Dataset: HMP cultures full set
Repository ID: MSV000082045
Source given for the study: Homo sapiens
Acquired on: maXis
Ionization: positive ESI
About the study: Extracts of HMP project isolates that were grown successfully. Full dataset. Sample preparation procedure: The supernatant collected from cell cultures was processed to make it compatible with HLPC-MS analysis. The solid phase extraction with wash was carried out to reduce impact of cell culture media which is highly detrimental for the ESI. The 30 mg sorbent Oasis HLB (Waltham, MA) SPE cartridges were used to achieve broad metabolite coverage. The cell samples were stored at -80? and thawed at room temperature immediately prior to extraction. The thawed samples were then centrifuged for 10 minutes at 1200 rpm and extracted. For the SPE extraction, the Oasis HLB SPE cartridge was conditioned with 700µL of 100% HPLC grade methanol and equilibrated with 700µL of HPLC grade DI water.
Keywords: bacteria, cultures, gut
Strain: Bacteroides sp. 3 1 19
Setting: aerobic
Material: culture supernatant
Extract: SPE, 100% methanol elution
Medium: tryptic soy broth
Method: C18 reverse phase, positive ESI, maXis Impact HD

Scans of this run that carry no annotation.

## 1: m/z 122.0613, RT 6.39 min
105.0378 100
122.0643 11
106.0400 10
104.0328 5
79.0316 3

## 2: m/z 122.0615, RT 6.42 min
105.0388 100
122.0611 26
79.0271 17
106.0408 4
106.9815 4

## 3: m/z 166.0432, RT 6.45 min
120.0464 100
166.0446 26
121.0494 12
149.0205 6
131.0096 6
91.0244 4
103.0248 4

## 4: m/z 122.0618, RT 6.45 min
105.0380 100
122.0634 32
106.0411 19
109.9804 4

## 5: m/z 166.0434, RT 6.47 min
120.0466 100
166.0439 29
121.0512 11
149.0246 6
131.0114 5
103.0244 4

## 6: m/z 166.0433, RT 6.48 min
120.0464 100
166.0457 14
103.0213 10
121.0523 8
119.0394 6
79.0268 5
131.0049 5
149.0124 4

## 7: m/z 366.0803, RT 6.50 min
203.0524 100
366.0856 43
251.0936 34
136.0394 15
233.0703 15
147.0728 15
348.1039 15
84.0123 14
235.0309 14
261.0547 12
285.8620 10
237.0704 10
347.0894 10
351.0531 9
120.0549 9
204.0597 9
251.0528 9
149.9903 8
245.7755 8
140.0630 7
203.0893 7
179.0669 7

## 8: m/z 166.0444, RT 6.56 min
120.0476 100
149.0224 13
84.9345 7
103.0229 6
121.0522 4
139.0815 4
150.0083 4

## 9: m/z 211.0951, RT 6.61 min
211.0957 100
114.0581 34
138.0928 22
86.0681 16
201.0145 14
87.0279 13
191.0577 13
194.0327 9
121.0636 8
166.0758 8
208.8834 8
98.0334 8
89.8801 7

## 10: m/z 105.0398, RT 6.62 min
105.0397 100
79.0292 10
103.0242 10
103.0019 7
95.0240 5

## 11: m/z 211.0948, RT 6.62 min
211.0948 100
86.0686 33
154.0377 8
95.0568 7
194.0633 6
136.0531 6
140.1074 5
172.9271 5
87.0640 4
170.1471 4

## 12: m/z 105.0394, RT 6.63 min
105.0386 100
77.0172 12
103.0251 5
